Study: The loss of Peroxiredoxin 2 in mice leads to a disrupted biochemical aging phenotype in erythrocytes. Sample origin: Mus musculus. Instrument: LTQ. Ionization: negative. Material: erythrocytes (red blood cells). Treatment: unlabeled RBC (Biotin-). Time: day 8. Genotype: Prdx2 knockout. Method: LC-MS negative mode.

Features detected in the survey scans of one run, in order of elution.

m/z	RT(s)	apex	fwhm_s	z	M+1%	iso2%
156.3	109	1.8e3	25	-	-	-
292.0	109	1.6e3	2	-	-	-
430.2	110	1.0e3	3	-	-	-
341.2	111	2.5e3	2	1	18	-
250.2	111	1.4e3	15	-	-	-
193.1	111	5.7e3	2	-	-	-
244.2	111	1.4e3	16	-	-	-
570.3	112	2.2e3	2	1	36	-
443.0	113	1.7e3	2	-	-	-
257.2	113	1.3e3	9	-	-	-
220.2	113	1.1e3	10	-	-	-
160.1	113	1.0e3	9	-	-	-
240.1	113	1.2e4	2	-	-	-
233.1	113	3.9e3	3	-	-	-
272.0	113	2.2e3	3	-	-	-
217.9	113	1.3e4	2	-	-	-
345.0	113	1.3e4	2	1	31	-
367.3	113	5.9e3	2	1	27	-
170.3	113	5.0e3	2	-	-	-
344.1	113	3.4e3	2	-	-	-
562.3	113	2.2e3	2	1	18	-
715.2	113	1.8e3	2	-	-	-
239.1	113	1.6e3	3	-	-	-
208.1	113	1.5e3	2	-	-	-
540.5	113	1.3e3	2	1	27	-
217.1	114	3.1e3	2	-	-	-
359.1	114	1.7e3	3	-	-	-
268.1	114	1.2e3	3	-	-	-
383.2	114	1.1e3	3	-	-	-
236.2	114	1.0e3	5	-	-	-
164.1	115	1.0e4	2	-	-	-
435.0	116	8.9e3	2	1	33	18
120.4	116	2.5e3	3	-	-	-
377.2	116	1.2e3	2	-	-	-
434.0	116	1.1e3	2	-	-	-
295.2	117	5.1e3	2	1	19	-
223.1	117	2.9e3	3	-	-	-
443.0	117	2.7e3	4	1	33	-
244.9	117	2.2e3	13	-	-	-
221.1	117	1.6e3	2	-	-	-
266.2	117	1.4e3	2	-	-	-
350.3	117	1.1e3	2	-	-	-
344.2	118	1.0e3	2	-	-	-
178.1	119	1.1e4	2	-	-	-
372.9	119	1.0e3	7	-	-	-
329.7	119	1.2e3	5	-	-	-
636.2	120	1.1e3	3	-	-	-
373.3	120	1.0e3	8	-	-	-
142.2	121	1.4e3	17	-	-	-
205.0	121	4.0e3	2	-	-	-
297.2	121	1.8e3	4	-	-	-
202.3	122	1.9e3	4	-	-	-
259.0	122	1.2e3	7	-	-	-
443.0	123	1.1e4	2	-	-	-
445.0	123	1.2e3	3	-	-	-
204.4	123	1.4e3	2	-	-	-
401.8	123	2.3e3	2	1	33	-
465.1	124	1.7e3	4	1	42	-
275.0	124	1.4e3	5	-	-	-
444.1	125	2.0e3	2	-	-	-
427.1	125	1.7e3	3	-	-	-
402.1	125	1.4e3	3	-	-	-
138.1	125	5.1e3	5	-	-	-
251.0	125	1.5e3	7	-	-	-
250.6	126	1.5e3	9	-	-	-
202.2	126	1.1e3	9	-	-	-
222.0	127	2.1e3	3	-	-	-
758.3	127	1.7e3	2	-	-	-
312.3	127	1.2e3	7	-	-	-
216.2	127	1.1e3	16	-	-	-
455.3	128	1.0e3	5	-	-	-
439.2	129	9.7e3	3	1	25	5
226.1	129	1.9e3	2	-	-	-
244.2	129	1.2e3	7	-	-	-
269.7	129	9.2e3	2	-	-	-
478.6	129	3.5e3	2	-	-	-
279.3	129	2.5e3	18	-	-	-
647.7	129	2.5e3	4	-	-	-
224.1	129	2.5e3	2	-	-	-
267.3	129	2.4e3	2	-	-	-
452.4	129	2.0e3	3	-	-	-
320.7	129	1.8e3	2	-	-	-
271.2	129	1.6e3	2	-	-	-
836.4	129	1.1e3	2	-	-	-
248.1	129	1.1e3	2	-	-	-
462.9	129	1.0e3	1	-	-	-
253.2	129	1.3e4	3	-	-	-
938.9	129	4.2e3	2	1	77	-
291.9	129	4.2e3	5	-	-	-
647.3	129	3.9e3	2	1	63	-
225.1	129	3.5e3	2	-	-	-
221.0	129	1.6e3	6	-	-	-
300.4	129	1.6e3	5	-	-	-
268.2	129	1.6e3	3	-	-	-
293.0	129	1.5e3	7	-	-	-
730.1	129	1.2e3	4	1	23	-
251.3	129	1.0e3	4	-	-	-
339.2	130	7.8e3	1	1	11	-
415.3	130	6.8e3	4	-	-	-
269.3	130	6.6e3	3	-	-	-
438.3	130	1.8e3	2	-	-	-
308.2	130	1.6e3	2	-	-	-
305.7	130	1.3e3	1	-	-	-
299.3	130	1.0e3	4	-	-	-
427.2	130	1.8e3	3	-	-	-
247.0	130	1.4e3	2	-	-	-
203.1	131	5.1e3	2	1	23	-
236.3	131	1.2e3	2	-	-	-
240.3	131	1.0e3	4	-	-	-
246.4	132	1.8e3	2	-	-	-
313.9	132	1.2e3	4	-	-	-
329.6	132	1.2e3	3	-	-	-
223.0	133	2.0e3	11	-	-	-
286.7	133	1.0e3	4	-	-	-
417.3	134	2.8e3	2	1	45	-
236.6	134	1.1e3	5	-	-	-
235.0	134	1.1e3	2	-	-	-
192.1	134	5.3e3	2	-	-	-
193.1	134	1.7e3	10	-	-	-
784.2	135	5.0e3	2	-	-	-
252.5	135	1.1e3	3	-	-	-
350.7	135	1.1e3	3	-	-	-
191.2	135	3.9e3	2	-	-	-
242.2	135	1.1e3	14	-	-	-
246.8	137	2.1e3	5	-	-	-
417.2	138	4.1e3	2	1	26	-
312.3	139	1.1e3	8	-	-	-
226.2	140	1.1e3	6	-	-	-
391.1	140	3.5e3	2	1	28	-
156.3	140	1.7e3	8	-	-	-
328.1	141	1.4e3	6	-	-	-
202.4	141	1.6e3	6	-	-	-
383.2	142	5.8e3	3	1	16	-
259.1	142	1.0e3	11	-	-	-
228.8	143	4.8e3	13	-	-	-
312.6	143	1.2e3	11	-	-	-
476.1	143	1.0e3	3	-	-	-
246.3	144	1.4e3	5	-	-	-
295.2	144	1.6e3	3	-	-	-
144.4	145	3.3e3	12	-	-	-
245.9	145	1.9e3	5	-	-	-
485.0	145	1.3e3	6	-	-	-
267.2	145	1.1e3	12	-	-	-
222.6	146	2.1e3	3	-	-	-
160.2	146	1.5e3	18	-	-	-
330.1	146	1.4e3	6	-	-	-
333.4	146	1.1e3	3	-	-	-
206.1	147	2.8e3	2	-	-	-
238.1	147	2.5e3	2	-	-	-
250.9	147	2.1e3	11	-	-	-
174.1	147	1.2e3	12	-	-	-
417.3	148	3.1e3	2	1	45	14
252.6	148	1.3e3	4	-	-	-
312.8	148	1.2e3	4	-	-	-
244.2	149	1.2e3	13	-	-	-
358.1	149	1.7e3	3	1	38	-
272.0	150	1.7e3	3	-	-	-
315.7	150	1.1e3	4	-	-	-
126.2	150	9.0e3	2	-	-	-
328.3	151	1.0e3	6	-	-	-
364.2	152	1.6e3	14	-	-	-
427.3	152	6.9e3	2	1	22	-
373.2	152	1.3e3	1	-	-	-
329.1	152	1.1e3	7	-	-	-
148.2	152	2.9e3	3	-	-	-
228.2	152	2.8e3	10	-	-	-
237.1	152	1.8e3	6	-	-	-
330.6	152	1.5e3	24	-	-	-
266.5	152	1.1e3	6	-	-	-
280.4	153	1.1e3	14	-	-	-
328.3	153	1.0e3	4	-	-	-
272.9	153	1.2e3	6	-	-	-
268.3	153	1.1e3	4	-	-	-
286.4	154	1.1e3	9	-	-	-
364.3	154	1.6e3	9	-	-	-
362.4	154	1.0e3	4	-	-	-
373.4	154	1.0e3	3	-	-	-
333.8	155	1.1e3	9	-	-	-
144.4	156	3.4e3	4	-	-	-
120.4	156	3.3e3	11	-	-	-
357.0	156	4.8e3	2	1	27	-
217.0	156	1.3e3	3	-	-	-
323.1	158	1.2e3	3	-	-	-
250.2	158	1.2e3	9	-	-	-
328.1	158	1.1e3	3	-	-	-
274.3	158	1.2e3	3	-	-	-
389.1	158	4.1e3	2	1	20	-
312.9	158	1.6e3	7	-	-	-
350.6	158	1.4e3	6	-	-	-
156.4	159	2.0e3	5	-	-	-
233.1	159	1.4e3	17	-	-	-
372.6	159	1.2e3	9	-	-	-
308.5	159	1.1e3	3	-	-	-
194.2	159	2.3e3	4	-	-	-
246.8	159	1.9e3	5	1	26	-
245.8	159	1.1e3	4	-	-	-
286.8	160	3.4e3	3	1	18	18
225.2	160	2.9e3	3	-	-	-
439.1	160	1.5e3	4	-	-	-
176.2	160	1.4e3	5	-	-	-
